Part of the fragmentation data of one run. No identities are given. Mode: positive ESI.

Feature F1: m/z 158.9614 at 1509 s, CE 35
97.0185 100
115.0707 17
117.0981 9
129.0753 9
118.0864 8
101.0882 2

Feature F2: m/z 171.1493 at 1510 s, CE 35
153.1196 100
130.0526 68
143.1609 21
129.0521 10
149.9515 9
76.9236 7
158.9063 5
142.0574 5
96.9774 5
150.9903 4
113.0245 4
154.1810 4

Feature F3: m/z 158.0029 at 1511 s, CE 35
117.0630 100
107.0602 26

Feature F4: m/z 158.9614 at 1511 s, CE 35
97.0493 100
114.9702 20
117.0715 13
118.1108 10
129.0900 8
107.0693 3
101.0079 3

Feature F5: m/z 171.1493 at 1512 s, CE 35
130.0691 100
153.1819 90
73.1021 21
129.1422 20
111.0449 19
143.0944 14
125.1203 12
149.9732 10
135.0574 10
161.8657 5
113.0737 3
107.1371 3
159.0788 3
163.1093 3
75.0381 3
127.0496 2
114.0013 2

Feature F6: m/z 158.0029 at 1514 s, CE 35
117.0431 100
107.0350 28

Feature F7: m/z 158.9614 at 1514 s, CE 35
97.0470 100
114.9188 21
117.1071 10
118.0998 9
129.0284 8
107.1201 3
101.0744 3

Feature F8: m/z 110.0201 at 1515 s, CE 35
89.6018 100
98.4549 31

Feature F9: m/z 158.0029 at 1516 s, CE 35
117.0577 100
107.0287 26

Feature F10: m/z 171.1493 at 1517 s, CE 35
153.1195 100
130.0029 92
143.1423 38
162.0078 35
111.1520 24
125.1201 15
127.0740 7
113.1270 6
114.0477 6
158.8329 6
148.0557 5
67.0686 4
139.0719 3

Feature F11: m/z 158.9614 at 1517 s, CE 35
97.0458 100
114.9866 17
117.0320 11
118.0171 10
129.0872 9
106.9883 3

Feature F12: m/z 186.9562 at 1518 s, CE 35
145.9441 100
115.0248 27
125.0350 23
142.9511 20
97.0551 16
163.9866 8
129.0053 8
169.1307 8
147.0319 4
141.9984 3

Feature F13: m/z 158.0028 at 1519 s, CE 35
117.0434 100
107.0686 26

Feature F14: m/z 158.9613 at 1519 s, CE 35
97.0157 100
117.0151 11
118.1137 9
129.0600 8
107.0692 4
101.0736 4

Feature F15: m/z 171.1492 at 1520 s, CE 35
153.1694 100
130.1569 70
134.9826 30
143.1429 18
150.1587 11
135.9217 4
106.9724 4

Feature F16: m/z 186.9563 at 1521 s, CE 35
145.9481 100
115.0457 28
124.9724 23
143.0011 20
97.0580 17
163.9054 9
129.1166 8
169.1333 8
147.0174 5
142.0942 4

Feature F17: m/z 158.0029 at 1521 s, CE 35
117.0683 100
106.9826 25

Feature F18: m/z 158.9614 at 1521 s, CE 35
97.0186 100
115.0257 17
117.0741 12
129.0614 10
118.0453 9
107.1080 4
101.0632 3

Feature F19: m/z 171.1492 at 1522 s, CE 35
72.0988 100
153.1732 37
130.1053 20
135.1649 7
101.0759 7
150.0851 6
127.1553 5
125.1060 5
89.9857 2
109.0903 2

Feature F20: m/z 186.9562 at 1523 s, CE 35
145.9825 100
115.0057 29
124.9996 23
143.0301 19
97.0454 16
163.9208 9
129.0067 9
169.1138 8
146.9731 5

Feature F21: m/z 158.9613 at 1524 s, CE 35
97.0701 100
115.0689 18
117.0525 11
118.0071 9
129.0484 9
101.0099 3
107.0079 2

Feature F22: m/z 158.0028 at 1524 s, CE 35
117.0614 100
107.0551 26

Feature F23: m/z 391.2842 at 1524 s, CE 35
149.0540 100
278.8774 37
167.0155 23
372.9950 5
349.7429 4
259.7584 3

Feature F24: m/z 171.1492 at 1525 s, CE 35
130.0706 100
129.1742 29
150.1936 13
135.0793 11
155.9681 10
140.8526 10
162.1462 9
147.8820 8
114.0746 8
56.9089 6
111.9300 5
145.1222 4
154.1122 3
107.1198 3

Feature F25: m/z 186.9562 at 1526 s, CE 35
145.9611 100
114.9993 27
125.0163 23
143.0312 17
97.0633 16
129.1117 9
169.1326 8
163.9283 8
146.9783 4
136.0645 2

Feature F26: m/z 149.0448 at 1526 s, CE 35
133.0652 100
121.2281 3

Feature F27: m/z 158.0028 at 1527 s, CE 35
117.0322 100
107.0815 25

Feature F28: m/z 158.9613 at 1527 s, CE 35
97.0299 100
115.0235 16
129.0655 9
118.0015 8
117.0510 7
101.0974 3

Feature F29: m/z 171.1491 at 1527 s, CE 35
89.1180 100
72.1016 18
153.1147 5
150.1283 5
130.1510 4

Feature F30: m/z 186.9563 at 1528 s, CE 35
145.9703 100
115.1558 24
125.0026 23
143.0258 20
97.0621 18
129.0436 8
163.8906 8
169.1094 5
142.0478 4
146.9962 4

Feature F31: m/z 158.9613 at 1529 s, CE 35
97.0490 100
115.0702 18
117.0759 13
117.9750 8
128.9859 8
107.0195 3
100.9365 3

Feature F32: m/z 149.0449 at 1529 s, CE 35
133.0975 100
131.0690 5

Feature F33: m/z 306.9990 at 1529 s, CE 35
265.8757 100
282.9477 4

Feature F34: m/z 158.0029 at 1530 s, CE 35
117.0092 100
107.0520 27

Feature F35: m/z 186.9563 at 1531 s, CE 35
145.9387 100
115.0063 28
125.0419 23
143.0122 20
97.0801 17
129.0325 9
163.9291 8
169.0744 4
146.9647 3

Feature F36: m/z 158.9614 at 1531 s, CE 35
97.0647 100
115.0264 18
129.1346 8
118.1200 7
117.1471 4
100.9460 3

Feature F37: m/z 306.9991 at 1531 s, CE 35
265.8424 100
283.4401 7
289.0021 3

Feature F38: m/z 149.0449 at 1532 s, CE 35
133.0484 100
131.1425 9

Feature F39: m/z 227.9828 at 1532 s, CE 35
186.9614 100
209.1483 3

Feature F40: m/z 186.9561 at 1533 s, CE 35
145.9622 100
115.0190 27
125.0561 24
143.0126 18
97.0864 15
128.9843 9
163.9776 8
169.0166 6
147.0052 4

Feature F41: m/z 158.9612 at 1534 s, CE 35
97.0577 100
114.9481 18
117.0495 13
118.0282 9
128.9862 9
101.1131 3

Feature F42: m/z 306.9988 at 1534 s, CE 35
265.8570 100
289.1587 4
283.2316 4
283.8511 3

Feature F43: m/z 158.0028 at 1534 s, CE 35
117.0334 100
107.0640 25

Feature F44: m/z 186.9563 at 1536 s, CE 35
145.9363 100
114.9960 31
125.1104 25
142.9802 21
97.0329 18
164.0012 9
128.9592 9
169.0842 7
147.0759 5
144.0737 2

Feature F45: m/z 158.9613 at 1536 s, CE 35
97.0312 100
115.0702 17
118.0726 11
117.0553 10
129.0788 7
107.1224 4
101.0313 3

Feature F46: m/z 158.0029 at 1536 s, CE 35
117.0400 100
107.0649 26

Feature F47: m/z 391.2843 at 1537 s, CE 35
149.0638 100
278.9378 33
167.0612 20
349.9310 5

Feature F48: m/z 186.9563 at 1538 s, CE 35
145.9726 100
115.0047 27
124.9849 23
143.0290 20
97.0578 17
129.0150 9
169.1689 8
163.8613 7
146.9604 4
142.1753 4
109.1266 3

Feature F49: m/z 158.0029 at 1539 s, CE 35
117.0633 100
107.0401 29

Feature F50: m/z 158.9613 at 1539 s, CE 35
97.0555 100
114.9574 19
128.9616 9
117.0632 9
118.0077 9
107.0234 3

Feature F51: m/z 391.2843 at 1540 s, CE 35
149.0771 100
167.0414 26
278.9914 25
349.8370 3
278.2689 3
373.2061 3

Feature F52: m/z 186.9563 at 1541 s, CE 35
146.0084 100
115.0421 28
124.9915 24
143.1270 21
97.0305 17
129.0959 9
163.8744 8
169.1495 8
146.9583 5
141.9895 3
168.0868 2

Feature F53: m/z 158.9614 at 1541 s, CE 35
97.0378 100
114.9855 19
117.0569 9
118.0506 9
129.0824 9
101.0256 3
107.0604 2

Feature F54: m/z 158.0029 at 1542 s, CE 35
117.0066 100
107.0615 27

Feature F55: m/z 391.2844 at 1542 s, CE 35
149.0495 100
279.0197 25
167.0186 24
373.0434 3
350.1010 3

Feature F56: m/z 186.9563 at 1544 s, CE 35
145.9783 100
115.0005 29
124.9797 22
143.0058 18
97.0378 18
169.1342 9
128.9905 9
163.9092 8
147.0845 4
142.1044 4

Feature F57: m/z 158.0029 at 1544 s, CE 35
117.0024 100
107.0618 30

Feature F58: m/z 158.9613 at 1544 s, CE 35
97.0259 100
114.9451 17
117.0181 10
118.0352 9
128.9536 8
101.0280 3
107.0983 3

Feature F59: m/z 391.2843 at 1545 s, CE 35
149.0726 100
278.8760 34
167.0242 29
260.2713 4
260.9042 4

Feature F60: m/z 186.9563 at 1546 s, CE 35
145.9759 100
115.0674 27
124.9879 23
143.0725 21
97.0425 16
129.0443 9
163.8903 9
168.9479 7
142.0521 5
146.9626 5

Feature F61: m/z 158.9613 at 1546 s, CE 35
97.0626 100
115.0443 16
117.0712 11
129.0155 8
118.0426 7
100.9341 3
107.0933 3

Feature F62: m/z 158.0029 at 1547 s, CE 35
117.0406 100
107.0404 26

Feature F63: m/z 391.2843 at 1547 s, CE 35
149.0306 100
278.8616 35
167.1246 24
349.7728 3

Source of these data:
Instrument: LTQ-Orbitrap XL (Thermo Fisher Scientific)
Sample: a blank or control run
Dataset: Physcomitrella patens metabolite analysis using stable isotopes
